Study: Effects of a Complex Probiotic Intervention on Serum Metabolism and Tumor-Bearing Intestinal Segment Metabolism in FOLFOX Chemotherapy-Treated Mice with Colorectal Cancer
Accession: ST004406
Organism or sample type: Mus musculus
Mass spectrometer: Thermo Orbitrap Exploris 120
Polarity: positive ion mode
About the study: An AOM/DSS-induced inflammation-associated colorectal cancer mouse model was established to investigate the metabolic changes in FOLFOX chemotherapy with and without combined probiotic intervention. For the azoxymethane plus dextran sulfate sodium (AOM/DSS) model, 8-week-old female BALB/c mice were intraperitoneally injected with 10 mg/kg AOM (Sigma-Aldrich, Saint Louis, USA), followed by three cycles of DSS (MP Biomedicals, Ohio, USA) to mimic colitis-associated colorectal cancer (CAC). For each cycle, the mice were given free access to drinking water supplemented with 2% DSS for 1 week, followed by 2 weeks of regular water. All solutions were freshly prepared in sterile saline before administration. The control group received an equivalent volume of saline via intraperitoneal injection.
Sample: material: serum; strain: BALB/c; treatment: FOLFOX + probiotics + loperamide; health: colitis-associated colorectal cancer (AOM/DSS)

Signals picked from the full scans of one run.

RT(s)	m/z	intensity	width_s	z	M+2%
34	801.657	2.4e6	4	1	-
34	564.358	2.4e6	5	-	-
34	88.510	1.9e6	3	-	-
34	738.543	1.9e6	2	-	-
34	90.515	1.3e6	3	-	-
34	85.399	1.2e6	3	-	-
35	88.958	2.5e6	3	-	-
35	87.736	2.4e6	5	-	-
35	795.569	2.4e6	5	-	-
35	792.551	2.4e6	5	-	-
35	302.305	2.0e6	5	-	-
35	87.847	6.8e5	4	-	-
35	196.652	1.1e6	4	-	-
35	740.559	1.1e6	6	-	-
36	87.398	3.1e6	3	-	-
36	189.645	2.1e6	4	2	-
36	85.955	1.7e6	4	-	-
36	193.098	1.1e6	3	-	-
36	754.538	9.7e5	5	-	-
36	196.903	8.2e5	3	-	-
36	189.894	7.5e5	4	-	-
36	86.067	6.4e5	6	-	-
37	726.539	2.9e6	5	1	-
37	84.733	2.7e6	4	-	-
37	718.574	2.6e6	6	1	-
37	766.534	2.5e6	4	1	-
37	764.523	1.9e6	5	-	-
37	86.728	1.8e6	4	-	-
37	84.062	1.4e6	3	-	-
37	189.767	1.4e6	4	-	-
37	759.109	1.4e6	5	-	-
37	88.503	9.7e5	3	-	-
37	757.593	8.6e5	5	-	-
37	189.639	8.4e5	5	-	-
37	190.018	8.2e5	3	-	-
37	777.611	8.2e5	5	-	-
37	196.647	7.8e5	4	-	-
37	82.957	7.3e5	4	-	-
37	740.519	2.3e6	6	-	-
37	784.077	1.8e6	5	1	-
37	372.243	1.8e6	3	-	-
37	771.066	1.3e6	4	-	-
37	82.729	1.1e6	3	-	-
37	608.386	9.1e5	7	-	-
37	86.840	8.3e5	5	-	-
37	765.615	7.6e5	5	-	-
38	652.410	8.1e5	3	-	-
39	778.047	7.2e5	3	-	-
39	86.060	2.2e6	3	-	-
39	742.536	2.2e6	5	-	-
39	428.777	1.1e6	3	-	-
39	398.761	1.1e6	3	1	-
39	270.315	5.0e5	3	-	-
40	529.529	2.2e6	3	1	-
40	573.555	2.1e6	3	1	-
40	780.589	1.4e6	7	-	-
40	266.186	1.4e6	4	-	-
40	826.598	1.3e6	4	1	-
40	358.228	9.4e5	2	-	-
40	83.060	7.0e5	40	-	-
40	90.091	6.3e5	46	-	-
40	168.065	4.8e5	8	-	-
40	258.206	3.9e5	3	-	-
41	802.591	3.2e6	7	1	-
41	111.055	2.9e6	5	-	-
41	150.058	1.4e6	5	-	-
41	617.583	9.9e5	3	1	-
41	258.279	6.7e5	3	-	-
41	773.536	5.3e5	4	-	-
41	100.029	4.4e5	4	-	-
41	692.521	4.2e5	5	-	-
41	793.555	3.6e5	6	-	-
41	78.175	3.4e5	6	-	-
41	97.076	3.2e5	33	-	-
41	288.253	2.2e5	9	-	-
41	868.640	2.1e5	4	-	-
41	88.615	1.6e5	3	-	-
41	86.096	1.3e6	5	-	-
41	279.083	1.3e6	5	-	-
41	836.548	1.3e6	4	1	-
41	838.558	6.2e5	3	-	-
41	842.624	5.7e5	5	1	-
41	866.623	5.3e5	5	-	-
41	864.574	4.8e5	3	1	-
41	661.607	4.7e5	3	1	-
41	821.531	4.1e5	5	-	-
41	242.284	3.9e5	3	-	-
41	310.222	3.7e5	4	-	-
41	215.085	3.4e5	3	-	-
41	244.263	3.2e5	4	-	-
41	212.118	2.9e5	3	-	-
41	344.228	2.6e5	27	-	-
41	829.615	2.4e5	3	-	-
41	256.190	2.1e5	5	-	-
41	675.545	2.0e5	5	-	-
41	521.338	1.6e5	6	-	-
42	173.071	2.2e6	23	-	-
42	252.126	7.8e5	7	-	-
42	116.071	7.6e5	5	-	-
42	122.081	6.4e5	32	-	-
42	99.092	5.6e5	22	-	-
42	99.055	5.4e5	27	-	-
42	252.159	5.1e5	8	-	-
42	158.060	5.0e5	31	-	-
42	348.274	3.6e5	9	-	-
42	362.326	3.3e5	5	-	-
42	110.071	3.1e5	35	-	-
42	805.549	2.5e5	6	-	-
42	627.534	2.4e5	19	-	-
42	101.071	2.2e5	34	-	-
42	394.295	2.0e5	3	-	-
42	472.218	1.9e5	11	-	-
43	318.300	1.7e6	6	1	21
43	818.589	6.5e5	5	-	-
43	113.071	5.6e5	6	-	-
43	200.237	3.7e5	4	-	-
43	848.558	3.6e5	9	1	-
43	712.454	2.9e5	6	-	-
43	844.527	2.6e5	7	-	-
43	714.468	2.3e5	6	-	-
43	172.095	2.2e5	20	-	-
43	464.283	2.1e5	14	-	-
43	909.534	1.8e5	14	-	-
43	282.279	1.6e5	31	-	-
43	482.294	1.2e5	8	-	-
43	300.290	1.1e6	5	1	-
43	242.113	4.9e5	4	-	-
43	149.071	3.9e5	25	-	-
43	162.149	2.9e5	3	-	-
43	199.107	2.6e5	7	-	-
43	517.331	2.2e5	9	-	-
43	305.251	2.2e5	7	-	-
43	208.133	2.0e5	7	-	-
43	903.579	2.0e5	34	1	-
43	234.149	1.9e5	3	-	-
43	865.528	1.6e5	11	-	-
43	205.086	1.5e5	25	-	-
43	281.173	1.4e5	5	-	-
43	339.289	1.4e5	4	-	-
43	100.112	1.3e5	27	-	-
43	88.051	1.1e5	25	-	-
44	226.180	2.4e6	4	1	-
44	244.191	2.4e6	4	1	-
44	218.092	1.4e6	26	-	-
44	246.134	1.2e6	7	1	-
44	266.173	7.3e5	5	-	-
44	125.071	6.4e5	35	-	-
44	180.175	5.4e5	3	-	-
44	198.185	5.0e5	4	-	-
44	272.186	4.5e5	11	-	-
44	770.482	4.1e5	15	1	-
44	511.303	3.9e5	15	-	-
44	568.340	3.2e5	15	-	-
44	181.108	3.2e5	5	-	-
44	338.245	3.0e5	7	-	-
44	286.100	2.6e5	10	-	-
44	191.023	2.5e5	3	-	-
44	411.322	2.2e5	10	-	-
44	307.108	2.1e5	31	-	-
44	396.274	2.0e5	3	-	-
44	102.091	1.8e5	57	-	-
44	108.056	1.9e6	28	1	-
44	524.371	7.2e5	25	-	-
44	175.087	7.2e5	25	-	-
44	171.149	7.0e5	37	-	-
44	775.567	6.4e5	11	-	-
44	140.082	5.4e5	5	-	-
44	279.159	5.0e5	30	-	-
44	790.559	4.5e5	9	-	-
44	167.082	4.4e5	27	-	-
44	500.304	4.0e5	11	-	-
44	337.238	3.4e5	9	-	-
44	170.071	3.0e5	29	-	-
44	509.288	2.9e5	17	-	-
44	493.292	2.6e5	17	-	-
44	423.275	2.5e5	6	-	-
44	167.074	2.3e5	5	-	-
44	614.484	2.2e5	41	-	-
44	465.286	1.9e5	11	-	-
44	540.447	1.8e5	51	-	-
44	192.009	1.5e5	3	-	-
44	148.039	1.4e5	11	-	-
44	157.076	1.3e5	26	-	-
45	171.092	1.4e6	21	-	-
45	167.093	1.3e6	5	-	-
45	154.053	8.2e5	4	-	-
45	130.086	4.7e5	15	-	-
45	177.066	4.4e5	29	-	-
45	81.045	3.6e5	31	-	-
45	228.123	3.6e5	6	-	-
45	135.044	2.6e5	29	-	-
45	146.060	2.6e5	27	-	-
45	72.081	2.5e5	43	-	-
45	251.077	2.1e5	4	-	-
45	199.180	1.8e5	39	-	-
46	85.076	5.0e5	27	-	-
46	344.316	4.1e5	5	-	-
46	246.243	3.7e5	6	-	-
46	245.095	3.1e5	5	-	-
46	97.040	3.0e5	31	-	-
